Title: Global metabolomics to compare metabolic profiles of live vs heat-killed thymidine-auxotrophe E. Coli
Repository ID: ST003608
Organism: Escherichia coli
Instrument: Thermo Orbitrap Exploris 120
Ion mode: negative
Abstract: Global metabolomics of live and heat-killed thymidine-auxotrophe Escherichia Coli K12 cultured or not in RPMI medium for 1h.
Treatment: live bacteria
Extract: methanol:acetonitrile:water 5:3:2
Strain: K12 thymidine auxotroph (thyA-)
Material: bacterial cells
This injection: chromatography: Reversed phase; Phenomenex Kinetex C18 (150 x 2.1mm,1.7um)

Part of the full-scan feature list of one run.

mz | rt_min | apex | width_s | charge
136.863 | 2.53 | 2.2e5 | 7 | -
97.328 | 2.53 | 2.1e5 | 2 | -
132.954 | 2.53 | 2.1e5 | 7 | -
108.902 | 2.53 | 1.6e5 | 3 | -
551.363 | 2.53 | 1.4e5 | 2 | -
509.342 | 2.54 | 3.2e5 | 8 | -
394.299 | 2.54 | 3.0e5 | 8 | -
411.288 | 2.54 | 1.9e5 | 9 | -
256.236 | 2.54 | 1.8e5 | 7 | -
286.969 | 2.54 | 1.5e5 | 6 | -
694.547 | 2.54 | 1.5e5 | 1 | -
729.527 | 2.54 | 1.5e5 | 2 | -
692.459 | 2.54 | 1.4e5 | 2 | -
187.098 | 2.54 | 9.1e4 | 3 | -
789.529 | 2.54 | 6.6e5 | 2 | 1
517.278 | 2.54 | 5.0e5 | 34 | -
91.317 | 2.54 | 3.9e5 | 8 | -
377.086 | 2.54 | 3.6e5 | 18 | -
688.492 | 2.54 | 3.2e5 | 15 | -
718.475 | 2.54 | 3.2e5 | 2 | -
430.310 | 2.54 | 2.6e5 | 1 | -
437.305 | 2.54 | 2.4e5 | 9 | -
394.333 | 2.54 | 1.9e5 | 2 | -
134.897 | 2.54 | 1.8e5 | 2 | -
65.482 | 2.54 | 1.8e5 | 26 | -
162.866 | 2.54 | 1.7e5 | 9 | -
760.511 | 2.54 | 1.6e5 | 6 | -
559.308 | 2.54 | 1.6e5 | 11 | -
147.959 | 2.54 | 1.4e5 | 4 | -
791.403 | 2.54 | 1.3e5 | 3 | -
642.575 | 2.54 | 1.2e5 | 1 | -
494.189 | 2.54 | 1.2e5 | 2 | -
546.240 | 2.54 | 1.2e5 | 2 | -
538.396 | 2.54 | 1.1e5 | 5 | -
157.863 | 2.54 | 1.1e5 | 4 | -
713.426 | 2.55 | 2.2e5 | 7 | -
165.019 | 2.55 | 2.1e5 | 6 | -
96.922 | 2.55 | 2.0e5 | 3 | -
583.399 | 2.55 | 1.9e5 | 12 | -
99.926 | 2.55 | 1.8e5 | 8 | -
612.386 | 2.55 | 1.7e5 | 5 | -
266.151 | 2.55 | 1.6e5 | 2 | -
547.235 | 2.55 | 9.1e4 | 1 | -
118.927 | 2.55 | 4.8e5 | 6 | -
499.250 | 2.55 | 3.1e5 | 25 | -
353.032 | 2.55 | 2.3e5 | 7 | -
753.548 | 2.55 | 2.0e5 | 11 | -
702.508 | 2.55 | 1.9e5 | 11 | -
97.328 | 2.55 | 1.8e5 | 2 | -
65.015 | 2.55 | 1.3e5 | 9 | -
94.981 | 2.55 | 1.2e5 | 2 | -
669.298 | 2.55 | 2.1e5 | 12 | -
661.376 | 2.55 | 2.0e5 | 11 | -
338.237 | 2.55 | 2.0e5 | 14 | -
149.995 | 2.55 | 1.9e5 | 3 | -
110.811 | 2.55 | 1.4e5 | 5 | -
661.358 | 2.55 | 1.4e5 | 9 | -
717.471 | 2.56 | 7.6e5 | 2 | -
743.487 | 2.56 | 2.9e5 | 2 | 1
239.202 | 2.56 | 2.5e5 | 2 | -
127.341 | 2.56 | 1.7e5 | 4 | -
379.082 | 2.56 | 1.5e5 | 5 | -
525.357 | 2.56 | 1.4e5 | 10 | -
445.265 | 2.56 | 1.3e5 | 2 | -
166.994 | 2.56 | 1.3e5 | 6 | -
156.945 | 2.56 | 1.2e5 | 2 | -
378.301 | 2.56 | 1.1e5 | 2 | -
127.897 | 2.56 | 9.6e4 | 3 | -
691.398 | 2.56 | 3.3e5 | 2 | 1
177.913 | 2.56 | 2.6e5 | 9 | -
340.203 | 2.56 | 1.6e5 | 4 | -
689.496 | 2.56 | 1.5e5 | 6 | -
171.832 | 2.56 | 1.4e5 | 3 | -
493.367 | 2.56 | 1.2e5 | 5 | -
278.188 | 2.56 | 7.5e4 | 2 | -
91.816 | 2.57 | 1.4e5 | 4 | -
365.277 | 2.57 | 5.9e5 | 19 | -
135.971 | 2.57 | 2.0e5 | 10 | -
539.390 | 2.57 | 1.3e5 | 5 | -
365.229 | 2.57 | 1.3e5 | 9 | -
748.522 | 2.58 | 4.9e5 | 12 | -
580.360 | 2.58 | 1.8e5 | 11 | -
286.969 | 2.58 | 1.2e5 | 3 | -
116.934 | 2.58 | 1.2e5 | 3 | -
439.247 | 2.58 | 1.1e5 | 2 | -
480.120 | 2.58 | 9.8e4 | 2 | -
742.539 | 2.58 | 3.6e5 | 10 | 1
761.534 | 2.58 | 1.6e5 | 5 | -
668.316 | 2.58 | 1.4e5 | 5 | -
625.213 | 2.58 | 1.2e5 | 6 | -
370.270 | 2.58 | 1.1e5 | 6 | -
460.258 | 2.58 | 9.8e4 | 3 | -
541.352 | 2.58 | 8.9e4 | 3 | -
169.389 | 2.58 | 8.7e4 | 4 | -
119.947 | 2.58 | 6.8e4 | 3 | -
75.617 | 2.59 | 1.6e5 | 14 | -
309.174 | 2.59 | 1.5e5 | 4 | -
275.059 | 2.59 | 1.3e5 | 6 | -
734.436 | 2.59 | 1.1e5 | 4 | -
389.291 | 2.59 | 3.5e5 | 4 | -
